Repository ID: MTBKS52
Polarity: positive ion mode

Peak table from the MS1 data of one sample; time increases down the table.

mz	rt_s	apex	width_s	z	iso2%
140.961	633	9.1e0	4	-	-
154.994	634	1.8e1	10	-	-
497.317	635	2.6e1	6	-	-
261.225	635	4.4e1	4	-	-
515.321	635	3.2e1	5	-	-
705.320	635	1.5e1	3	-	-
677.383	636	1.9e1	4	-	-
130.009	636	1.5e1	4	-	-
367.149	636	4.5e1	7	-	-
368.148	636	2.3e1	3	-	-
520.266	636	1.4e1	4	-	-
117.966	636	1.3e1	3	-	-
243.212	636	1.0e1	5	-	-
128.957	637	2.6e1	4	-	-
497.307	637	2.4e1	3	-	-
732.296	637	2.2e1	5	-	-
366.142	637	1.4e1	4	-	-
366.150	637	2.7e1	5	-	-
577.282	638	2.6e1	5	-	-
336.261	638	2.0e1	7	-	-
112.522	638	1.3e1	4	-	-
596.292	638	1.2e1	6	-	-
304.309	639	1.4e1	5	-	-
156.970	639	1.1e1	7	-	-
139.992	639	3.2e1	19	-	-
304.301	639	2.6e1	5	-	-
141.004	639	1.4e1	4	-	-
143.963	640	1.8e1	8	-	-
113.017	640	1.5e1	10	-	-
184.991	641	3.3e1	19	-	-
275.203	643	1.7e1	4	-	-
169.983	643	1.2e1	6	-	-
159.972	643	1.0e1	8	-	-
143.964	645	2.1e1	5	-	-
112.516	645	9.5e0	4	-	-
138.987	645	8.8e0	4	-	-
130.013	646	1.5e1	8	-	-
145.958	646	1.3e1	7	-	-
154.994	647	1.9e1	5	-	-
144.984	647	1.1e1	4	-	-
128.955	648	3.9e1	47	-	-
241.889	648	1.8e1	6	-	-
126.966	648	8.9e0	6	-	-
111.521	649	2.8e1	39	-	-
100.014	649	1.0e1	3	-	-
101.073	649	9.1e0	5	-	-
130.011	650	1.2e1	13	-	-
144.990	650	1.0e1	9	-	-
169.983	650	1.6e1	6	-	-
159.973	651	1.5e1	3	-	-
117.961	652	1.1e1	7	-	-
141.001	653	1.3e1	7	-	-
117.964	653	1.2e1	4	-	-
158.006	654	2.2e1	17	-	-
241.893	654	1.5e1	6	-	-
154.970	654	1.2e1	6	-	-
101.071	654	1.1e1	8	-	-
128.953	655	3.2e1	4	-	-
184.985	655	2.4e1	4	-	-
241.887	655	1.8e1	5	-	-
112.966	655	1.4e1	3	-	-
113.016	657	1.5e1	8	-	-
156.973	657	1.2e1	5	-	-
186.963	658	4.2e1	14	-	-
146.985	658	9.1e0	4	-	-
223.990	659	1.2e1	3	-	-
169.979	660	1.1e1	6	-	-
112.519	660	1.6e1	23	-	-
186.967	661	3.5e1	5	-	-
117.965	661	1.1e1	7	-	-
111.985	661	2.2e1	7	-	-
241.887	663	1.5e1	6	-	-
143.966	663	2.2e1	6	-	-
243.893	663	9.1e0	6	-	-
141.962	664	4.3e1	16	-	-
113.017	664	1.6e1	6	-	-
184.987	665	2.4e1	8	-	-
355.287	665	1.2e1	4	-	-
113.015	666	1.3e1	4	-	-
559.175	667	3.1e1	6	-	-
100.013	667	1.4e1	4	-	-
558.172	668	4.1e1	4	-	-
115.968	668	2.4e1	25	-	-
112.520	668	1.3e1	3	-	-
527.247	668	5.1e1	4	-	-
469.245	668	3.9e1	5	-	-
561.179	668	2.2e1	6	-	-
130.011	668	1.1e1	7	-	-
1009.519	669	2.4e1	3	1	-
560.175	669	1.9e1	4	-	-
143.965	669	1.7e1	4	-	-
467.123	670	1.9e1	2	-	-
982.558	672	1.9e1	3	-	-
112.516	672	1.7e1	7	-	-
141.961	672	3.1e1	4	-	-
112.520	672	1.6e1	3	-	-
101.072	672	1.5e1	13	-	-
139.994	673	3.3e1	9	-	-
370.164	673	1.0e1	5	-	-
130.017	673	9.1e0	4	-	-
955.591	673	9.1e0	4	-	-
171.999	673	8.1e0	3	-	-
140.998	673	2.1e1	13	-	-
117.964	673	1.4e1	8	-	-
1358.389	673	8.1e0	4	3	-
1018.797	674	1.2e1	2	-	-
1028.271	674	8.1e0	4	-	-
287.632	675	2.1e1	5	-	-
1352.733	675	1.8e1	5	-	-
1014.809	675	1.7e1	5	-	-
112.963	675	1.4e1	7	-	-
1358.073	675	1.2e1	3	-	-
186.965	675	4.3e1	19	-	-
288.633	675	2.5e1	5	-	-
143.964	675	1.8e1	3	-	-
619.263	676	2.7e1	6	1	-
158.008	676	2.1e1	6	-	-
1015.040	676	1.7e1	6	-	-
334.159	676	1.2e1	4	-	-
412.210	676	3.6e1	4	-	-
523.343	676	3.2e1	3	-	-
240.103	676	2.8e1	3	-	-
111.523	676	2.7e1	24	-	-
548.297	676	1.6e1	2	-	-
1014.553	676	1.4e1	4	-	-
1358.420	676	8.1e0	5	-	-
542.327	677	2.8e1	5	-	-
287.637	677	2.6e1	4	-	-
154.995	677	1.5e1	6	-	-
287.131	677	1.0e1	5	-	-
278.628	677	1.7e1	4	-	-
112.521	677	1.7e1	2	-	-
561.274	678	3.7e1	7	-	-
128.957	678	2.9e1	5	-	-
601.264	678	2.4e1	4	-	-
603.253	678	1.8e1	2	-	-
535.220	678	1.0e1	6	-	-
100.015	678	1.0e1	10	-	-
144.989	678	9.1e0	5	-	-
632.194	679	4.2e1	6	-	-
596.313	679	2.8e1	4	1	-
602.257	679	9.1e0	4	-	-
114.020	679	8.1e0	3	-	-
638.226	679	9.3e0	3	-	-
130.015	679	9.1e0	5	-	-
637.202	680	2.8e1	4	-	-
128.953	680	3.1e1	3	-	-
335.265	681	4.8e1	5	-	-
568.234	681	2.5e1	5	-	-
532.353	681	5.0e1	4	-	-
110.020	682	4.0e1	27	-	-
337.281	682	3.1e1	5	-	-
111.520	682	2.3e1	6	-	-
143.962	682	2.1e1	5	-	-
543.281	682	2.0e1	4	-	-
113.967	682	5.1e1	24	-	-
128.957	682	2.3e1	7	-	-
101.075	682	1.1e1	3	-	-
285.120	682	1.0e1	4	-	-
100.011	682	9.1e0	3	-	-
142.994	684	9.1e0	5	-	-
141.963	685	4.6e1	24	-	-
115.966	685	1.8e1	4	-	-
143.965	686	2.5e1	11	-	-
112.967	686	1.1e1	8	-	-
241.884	688	1.6e1	7	-	-
489.271	689	3.2e1	5	-	-
505.266	689	2.0e1	3	-	-
469.235	689	4.1e1	6	-	-
111.524	689	2.9e1	5	-	-
489.262	690	3.5e1	6	-	-
115.970	690	2.2e1	11	-	-
113.017	690	1.7e1	40	-	-
984.569	690	1.3e1	5	-	-
117.962	690	1.1e1	4	-	-
529.258	690	2.0e1	6	-	-
169.982	690	1.3e1	7	-	-
463.212	691	8.1e0	6	-	-
128.953	691	2.5e1	12	-	-
452.250	692	3.3e1	4	-	-
619.246	692	1.1e1	4	-	-
261.227	692	9.1e0	3	-	-
300.979	692	1.0e1	4	-	-
111.984	693	1.6e1	6	-	-
158.007	693	1.3e1	4	-	-
100.011	693	1.1e1	10	-	-
101.073	694	1.0e1	12	-	-
117.966	694	9.2e0	5	-	-
141.000	695	1.5e1	7	-	-
635.204	695	1.4e1	3	-	-
571.239	695	1.2e1	5	-	-
532.354	696	4.8e1	5	1	-
568.238	696	2.4e1	4	-	-
423.269	696	1.2e1	5	-	-
286.121	696	1.1e1	5	-	-
158.002	696	1.1e1	4	-	-
538.320	697	2.8e1	4	-	-
497.314	697	2.3e1	5	-	-
243.215	697	1.2e1	5	-	-
465.272	697	9.1e0	4	-	-
154.994	698	1.8e1	6	-	-
130.010	699	1.8e1	4	-	-
580.301	699	1.3e1	6	-	-
100.510	701	4.1e1	58	1	12
579.292	701	3.9e1	8	-	-
169.982	701	1.3e1	2	-	-
130.968	701	2.5e1	10	-	-
651.223	701	1.5e1	7	-	-
579.303	702	3.8e1	5	-	-
184.989	702	2.9e1	22	-	-
598.317	703	2.0e1	4	-	-
112.965	703	8.1e0	5	-	-
165.995	703	8.1e0	4	-	-
115.970	704	2.9e1	4	-	-
138.986	705	1.0e1	4	-	-
1103.806	706	1.6e1	6	-	-
113.966	707	5.1e1	29	-	-
522.288	707	3.5e1	6	-	-
186.960	707	3.2e1	4	-	-
158.006	707	2.0e1	6	-	-
1102.567	707	1.5e1	6	2	-
140.961	707	1.5e1	5	-	-
115.967	707	2.3e1	14	-	-
171.996	707	8.1e0	9	-	-
284.906	707	8.1e0	5	-	-
523.302	708	1.2e1	6	-	-
241.891	709	1.8e1	3	-	-
245.891	710	9.1e0	4	-	-
1114.810	710	9.1e0	4	-	-
165.994	711	1.2e1	4	-	-
110.020	711	4.3e1	48	-	-
113.019	711	2.2e1	3	-	-
496.343	712	5.1e1	3	1	-
117.964	712	1.4e1	15	-	-
748.548	712	1.3e1	6	-	-
101.508	712	9.1e0	7	-	-
130.971	713	2.2e1	12	-	-
141.002	713	1.5e1	8	-	-
130.011	713	1.2e1	5	-	-
507.276	713	1.9e1	5	-	-
243.887	713	1.3e1	4	-	-
102.012	713	9.1e0	3	-	-
110.518	714	9.1e0	5	-	-
186.965	714	4.2e1	11	-	-
144.990	714	1.1e1	4	-	-
337.288	714	8.1e0	3	-	-
660.500	715	2.0e1	5	-	-
100.013	715	1.9e1	4	-	-
336.264	716	1.3e1	4	-	-
433.238	716	2.9e1	5	-	-
156.993	716	1.6e1	6	-	-
184.988	717	3.5e1	11	-	-
433.242	717	2.8e1	8	-	-
616.458	717	3.0e1	4	-	-
660.487	717	1.7e1	3	-	-
616.470	718	2.6e1	4	-	-
165.991	718	1.4e1	9	-	-
128.958	719	2.1e1	6	-	-
577.390	719	1.5e1	4	-	-
573.473	719	1.2e1	5	-	-
158.006	719	1.3e1	5	-	-
115.970	720	3.0e1	6	-	-
140.960	720	1.3e1	9	-	-
111.982	720	1.3e1	3	-	-
159.971	720	1.3e1	6	-	-
142.994	720	1.2e1	9	-	-
542.437	720	1.8e1	4	-	-
489.349	721	3.4e1	5	1	-
498.404	721	2.7e1	7	-	-
141.000	721	2.6e1	6	-	-
291.260	722	4.4e1	4	-	-
485.392	723	2.9e1	5	1	-
322.304	723	2.0e1	4	-	-
411.366	723	1.7e1	4	-	-
117.962	723	1.0e1	3	-	-
291.263	723	4.4e1	4	-	-
454.375	723	3.5e1	5	-	-
165.991	723	1.4e1	9	-	-
423.335	724	4.7e1	4	-	-
441.366	724	2.4e1	6	-	-
137.966	724	1.0e1	13	-	-
513.421	724	8.1e0	3	-	-
352.309	724	1.9e1	3	1	-
101.012	724	1.0e1	5	-	-
402.290	725	2.2e1	5	-	-
381.339	725	2.2e1	5	-	-
393.329	725	1.0e1	4	-	-
128.954	726	2.7e1	9	-	-
130.971	726	1.7e1	17	-	-
158.003	726	1.7e1	3	-	-
141.963	727	4.5e1	24	-	-
125.971	728	1.0e1	7	-	-
184.987	728	3.0e1	3	-	-
455.298	729	4.5e1	4	-	-
335.279	729	3.1e1	5	-	-
415.299	729	2.5e1	3	-	-
241.893	729	1.7e1	5	-	-
156.995	729	1.3e1	6	-	-
350.324	729	1.3e1	5	-	-
262.153	729	1.2e1	3	-	-
277.186	730	4.0e1	5	-	-
158.008	730	2.0e1	17	-	-
349.297	730	1.7e1	10	-	-
484.389	730	9.1e0	7	-	-
597.292	730	1.2e1	4	-	-
141.985	731	2.0e1	3	-	-
142.998	731	8.4e0	4	-	-
141.001	731	2.3e1	19	-	-
100.013	731	1.3e1	6	-	-
518.325	731	1.2e1	4	-	-
130.014	731	9.1e0	7	-	-
139.992	732	5.1e1	45	-	-
100.016	732	9.1e0	5	-	-
186.975	734	3.3e1	4	-	-
115.965	734	2.4e1	6	-	-
223.997	734	1.6e1	10	-	-
394.356	734	1.3e1	3	-	-
488.373	734	1.1e1	5	-	-
144.983	735	1.1e1	4	-	-
145.968	736	1.4e1	5	-	-
143.964	736	3.5e1	14	-	-
335.273	736	1.7e1	5	-	-
130.967	737	1.5e1	4	-	-
243.886	737	1.4e1	5	-	-
130.010	737	8.1e0	2	-	-
349.295	737	1.0e1	5	-	-
223.992	738	1.5e1	8	-	-
142.994	738	1.4e1	7	-	-
112.960	738	9.1e0	4	-	-
158.965	738	4.9e1	25	-	-
115.969	739	2.8e1	13	-	-
141.991	739	2.2e1	10	-	-
128.955	739	2.1e1	27	-	-
313.914	739	1.3e1	6	-	-
140.953	739	8.1e0	5	-	-
139.992	739	4.4e1	9	-	-
145.958	741	1.6e1	4	-	-
117.964	741	1.2e1	8	-	-
335.266	742	3.9e1	4	-	-
113.967	743	4.2e1	25	-	-
111.522	743	3.9e1	46	-	-
143.962	744	3.2e1	6	-	-
144.983	744	9.1e0	5	-	-
141.966	745	4.4e1	6	-	-
143.965	747	3.4e1	3	-	-
223.991	747	1.3e1	5	-	-
138.979	747	9.1e0	2	-	-
100.012	747	1.4e1	13	-	-
100.510	748	4.2e1	29	-	-
284.918	748	1.0e1	5	-	-
137.971	748	1.0e1	3	-	-
480.309	748	2.0e1	4	-	-
165.989	748	1.6e1	9	-	-
149.953	748	1.1e1	3	-	-
117.960	748	9.4e0	7	-	-
141.962	749	2.8e1	6	-	-
101.073	749	1.5e1	11	-	-
145.960	749	1.4e1	7	-	-
415.286	750	9.1e0	3	-	-
158.011	751	1.4e1	5	-	-
144.991	751	1.2e1	3	-	-
130.012	751	1.1e1	3	-	-
100.508	752	4.6e1	5	-	-
125.968	752	1.0e1	16	-	-
114.018	752	9.1e0	4	-	-
117.965	752	1.5e1	6	-	-
138.987	752	1.2e1	6	-	-
165.988	753	1.1e1	3	-	-
178.996	753	9.1e0	9	-	-
141.971	753	4.7e1	4	-	-
144.983	753	1.0e1	5	-	-
130.970	753	9.4e0	4	-	-
154.998	754	1.3e1	5	-	-
205.094	754	1.1e1	4	-	-
130.975	754	1.1e1	7	-	-
100.954	754	8.2e0	2	-	-
156.992	755	1.4e1	7	-	-
149.025	755	2.7e1	7	-	-
158.007	756	2.2e1	11	-	-
101.070	757	1.4e1	4	-	-
182.974	757	3.5e1	6	-	-
145.955	757	1.4e1	6	-	-
163.994	757	8.1e0	6	-	-
141.960	758	3.8e1	5	-	-
512.417	759	1.4e1	10	-	-
117.959	760	1.4e1	3	-	-
137.967	760	1.6e1	22	-	-
165.987	760	1.6e1	6	-	-
186.963	761	2.4e1	4	-	-
186.975	761	3.4e1	5	-	-
154.969	761	1.2e1	8	-	-
100.014	762	1.3e1	8	-	-
473.344	762	1.3e1	7	-	-
143.966	762	3.7e1	8	-	-
547.335	762	1.0e1	5	-	-
184.990	763	4.7e1	38	-	-
111.983	763	9.2e0	4	-	-
284.917	763	9.1e0	7	-	-
141.990	763	1.8e1	3	-	-
429.323	765	2.0e1	7	-	-
